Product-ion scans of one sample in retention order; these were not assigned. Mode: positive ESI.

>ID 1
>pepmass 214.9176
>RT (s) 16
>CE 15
# Mass	Rel. Int. (%)
112.9218	28
116.9344	25
124.9750	64
128.9123	67
130.9102	23
132.9056	100
132.9104	60
133.9028	29
134.9124	33
136.9083	22
137.8695	20
140.9141	26
140.9211	57
180.8908	22
END

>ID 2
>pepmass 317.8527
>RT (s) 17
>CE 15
# Mass	Rel. Int. (%)
128.8701	69
134.9011	46
171.8617	46
184.8856	31
188.8634	37
189.8317	54
198.9075	40
209.8743	50
212.8621	73
213.8412	50
213.8980	33
214.9164	35
215.8296	100
218.8659	48
227.8409	58
230.8348	67
232.8310	67
233.8349	40
235.1194	77
244.8475	35
245.8921	29
250.8409	31
257.8736	38
257.9066	35
262.8586	40
262.8997	58
273.7334	67
273.8598	29
283.8383	46
283.8786	94
305.9803	85
END

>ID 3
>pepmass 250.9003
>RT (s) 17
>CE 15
# Mass	Rel. Int. (%)
114.9030	50
121.8407	31
129.9178	27
132.9048	100
133.9129	25
137.8652	18
140.9143	22
143.8558	27
149.9048	20
150.9158	26
151.9050	16
151.9206	23
152.9021	51
155.0055	17
167.0598	35
167.9180	57
168.9076	15
173.8789	29
180.9272	20
186.9064	53
186.9156	16
189.8678	27
193.9156	38
194.9120	24
200.9229	19
206.9400	27
220.9253	46
225.1110	33
END

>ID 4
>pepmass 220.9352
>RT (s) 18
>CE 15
# Mass	Rel. Int. (%)
111.8908	20
115.0557	20
116.9303	28
131.9196	28
132.9056	46
133.9114	100
134.1734	17
134.8982	28
134.9138	30
140.9064	22
144.9204	21
145.0769	23
147.9862	17
148.9888	48
149.0929	19
150.9146	52
151.9216	21
156.8909	57
162.8973	32
174.9034	25
175.0607	47
179.0993	27
191.0864	28
207.0608	21
END

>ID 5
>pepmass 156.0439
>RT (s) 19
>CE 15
# Mass	Rel. Int. (%)
143.0708	100
148.6006	30
END

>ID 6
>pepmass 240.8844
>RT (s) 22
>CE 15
# Mass	Rel. Int. (%)
137.8720	83
139.9155	31
151.1253	62
151.9216	38
162.9228	29
166.0749	54
166.8666	33
167.9182	73
172.8644	60
177.9057	100
196.8770	40
196.8911	37
198.8823	31
201.9250	40
224.9274	48
239.2224	64
END

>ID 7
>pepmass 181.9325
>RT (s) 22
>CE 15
# Mass	Rel. Int. (%)
132.9021	100
138.9622	35
139.9635	79
140.0412	46
149.9069	37
155.0615	44
167.9169	38
END

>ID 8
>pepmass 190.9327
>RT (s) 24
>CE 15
# Mass	Rel. Int. (%)
104.9578	11
107.0498	70
116.9299	12
119.9007	15
130.9246	17
132.9038	100
133.9061	28
134.9035	23
134.9365	11
135.0440	28
135.0779	11
136.0479	17
150.9158	13
151.9137	12
152.0627	11
173.9279	13
174.0892	45
175.9166	15
END

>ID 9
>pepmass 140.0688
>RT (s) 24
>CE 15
# Mass	Rel. Int. (%)
131.1768	47
134.4419	35
140.0659	100
END

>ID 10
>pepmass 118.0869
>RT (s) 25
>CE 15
# Mass	Rel. Int. (%)
106.8516	31
118.0871	100
END

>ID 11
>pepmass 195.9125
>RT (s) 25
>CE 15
# Mass	Rel. Int. (%)
120.9521	33
130.9005	21
132.9031	24
134.9467	21
138.9512	100
162.9745	94
173.0815	27
181.1348	27
END

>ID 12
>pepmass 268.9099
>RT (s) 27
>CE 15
# Mass	Rel. Int. (%)
108.8594	44
110.9406	33
112.8969	22
115.9801	20
122.9480	19
127.0530	19
127.8647	18
130.9001	17
132.9076	15
133.8765	22
136.0586	25
141.0370	12
143.0491	21
156.8899	17
165.9229	14
171.8588	17
173.1182	35
179.8898	100
180.9202	18
181.0730	22
184.9459	19
192.8701	63
206.9023	22
207.9033	16
208.9028	12
210.8764	30
210.8818	44
210.9345	16
212.8665	42
212.8741	31
213.1425	12
217.8580	30
232.9071	17
233.8345	22
241.1913	16
253.8671	25
END

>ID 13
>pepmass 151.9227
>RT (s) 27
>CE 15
# Mass	Rel. Int. (%)
116.9327	44
142.4977	100
END

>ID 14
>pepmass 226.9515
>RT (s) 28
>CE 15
# Mass	Rel. Int. (%)
102.9259	23
132.9032	41
132.9076	45
133.9074	16
136.9014	20
136.9055	45
139.8628	28
144.9294	39
146.9223	16
149.9031	60
149.9080	85
149.9234	25
150.9034	16
150.9131	33
151.9216	20
154.9092	22
156.8913	46
158.0977	41
166.8786	24
166.9290	20
167.9164	100
168.9090	28
171.8542	44
180.9087	25
194.9135	17
212.1061	18
END

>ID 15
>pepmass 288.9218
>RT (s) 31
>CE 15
# Mass	Rel. Int. (%)
113.9645	22
128.8949	37
129.9018	21
132.9051	97
140.1350	24
149.9057	19
161.0330	26
168.0565	51
171.8625	50
173.8633	37
175.8731	20
186.8444	22
188.8786	34
203.9182	39
209.8208	36
210.8700	41
211.8750	19
211.8881	44
212.8726	33
214.8812	21
224.0304	31
227.8806	23
228.8846	32
229.8726	100
230.8363	27
232.8269	45
233.8275	21
234.9427	28
243.1051	34
247.1651	48
247.8891	24
249.9263	26
251.8856	19
252.8946	19
253.8289	24
254.9772	42
END

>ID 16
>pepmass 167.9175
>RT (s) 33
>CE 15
# Mass	Rel. Int. (%)
116.9307	100
151.9163	92
END

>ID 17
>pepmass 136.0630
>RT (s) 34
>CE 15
# Mass	Rel. Int. (%)
124.5454	100
END

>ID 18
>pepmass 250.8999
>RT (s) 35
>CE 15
# Mass	Rel. Int. (%)
131.9097	40
132.9042	50
133.9103	37
134.1330	43
144.8708	20
145.0694	28
149.9028	26
149.9081	100
151.9234	43
154.9407	32
155.8605	22
171.9709	52
178.0389	48
182.1329	36
186.9102	32
186.9265	26
188.8593	33
190.8804	29
191.9166	29
224.0695	22
242.2426	33
END

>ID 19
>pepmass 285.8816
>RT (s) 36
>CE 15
# Mass	Rel. Int. (%)
121.9473	5
123.8579	6
125.8708	9
128.8748	23
132.9030	21
143.8804	7
144.8694	11
156.8667	8
162.8718	6
162.8761	6
171.8602	9
171.8681	5
173.8658	11
180.8689	11
182.1581	5
192.8731	5
209.8714	100
210.8734	30
210.8832	5
211.8722	8
212.8803	5
218.8698	9
224.8749	6
226.8359	5
226.9020	10
227.8814	7
227.8865	24
228.8860	6
228.8938	8
245.8908	7
250.8990	5
254.1563	8
255.8781	11
262.0869	9
268.9148	6
277.0168	5
END

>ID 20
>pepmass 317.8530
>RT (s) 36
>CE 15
# Mass	Rel. Int. (%)
128.8745	31
132.9069	22
138.1031	76
169.8590	31
173.0702	32
173.8621	29
176.8321	39
186.8787	22
188.9181	28
191.8363	31
195.8361	19
209.8720	61
211.8913	19
212.8739	24
216.8282	26
217.8439	26
232.8261	29
232.8334	26
239.1988	100
256.8441	26
258.8489	53
285.8582	42
END

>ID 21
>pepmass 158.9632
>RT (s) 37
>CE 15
# Mass	Rel. Int. (%)
116.0605	100
END

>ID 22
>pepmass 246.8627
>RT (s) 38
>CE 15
# Mass	Rel. Int. (%)
113.9059	19
132.9044	16
133.0493	58
144.8687	100
144.9201	19
145.8692	17
165.0692	20
172.8602	44
173.0557	28
177.9461	36
185.9014	30
187.9940	19
195.8690	23
201.1630	37
209.8347	23
228.8748	29
233.9342	66
242.1145	20
END

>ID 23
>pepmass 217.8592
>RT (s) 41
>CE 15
# Mass	Rel. Int. (%)
110.0467	100
128.0601	27
128.0735	64
154.0516	24
159.0031	22
200.0642	48
END

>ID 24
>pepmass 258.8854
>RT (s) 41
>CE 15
# Mass	Rel. Int. (%)
108.0457	35
122.0605	33
122.0940	26
125.0007	19
140.9388	32
158.9500	85
161.0809	64
166.0665	50
166.9574	100
168.0584	26
176.9632	53
184.9641	46
202.0772	26
221.0566	32
231.0424	22
244.0976	54
END

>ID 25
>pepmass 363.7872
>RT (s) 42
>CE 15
# Mass	Rel. Int. (%)
130.1427	100
132.0504	73
138.0221	29
138.0592	58
149.0248	46
151.0367	60
280.9965	54
END

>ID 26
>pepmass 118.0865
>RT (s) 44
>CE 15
# Mass	Rel. Int. (%)
105.7927	100
118.0850	55
END

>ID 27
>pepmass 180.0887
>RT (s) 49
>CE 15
# Mass	Rel. Int. (%)
116.9831	65
159.0233	56
162.0898	100
164.9643	85
END

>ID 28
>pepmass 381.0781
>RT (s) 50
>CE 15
# Mass	Rel. Int. (%)
109.0316	50
118.8807	27
151.0394	40
216.0829	100
233.8703	77
265.0060	29
268.0840	38
303.9489	37
END

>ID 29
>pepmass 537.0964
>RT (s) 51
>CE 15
# Mass	Rel. Int. (%)
114.0377	5
119.0353	3
130.0325	2
130.0500	5
131.0460	4
136.0622	100
137.0645	6
142.0865	4
159.0595	2
177.0331	7
184.0968	5
185.0379	4
231.0428	7
259.1113	2
261.1272	8
288.0648	3
293.0988	10
312.0488	3
330.0590	4
335.0823	2
410.0249	5
428.0349	7
437.1518	22
438.1519	4
508.0027	9
END

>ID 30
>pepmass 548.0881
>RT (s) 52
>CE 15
# Mass	Rel. Int. (%)
119.0366	4
130.0502	4
131.0471	4
136.0622	100
137.0655	7
142.0863	4
177.0343	4
181.0608	4
200.9326	12
214.0728	11
216.9852	5
261.1262	6
288.0639	4
293.0990	18
296.9543	12
312.0425	5
312.0492	22
314.9669	8
315.0810	9
330.0592	16
331.0619	4
334.0295	27
335.0836	4
347.0792	4
357.0671	4
394.9261	4
395.0475	6
428.0338	13
429.1240	3
432.0024	5
432.0121	6
437.1515	22
439.1469	4
459.1315	11
486.1068	12
539.1008	3
END

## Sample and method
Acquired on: Waters SYNAPT G2-S
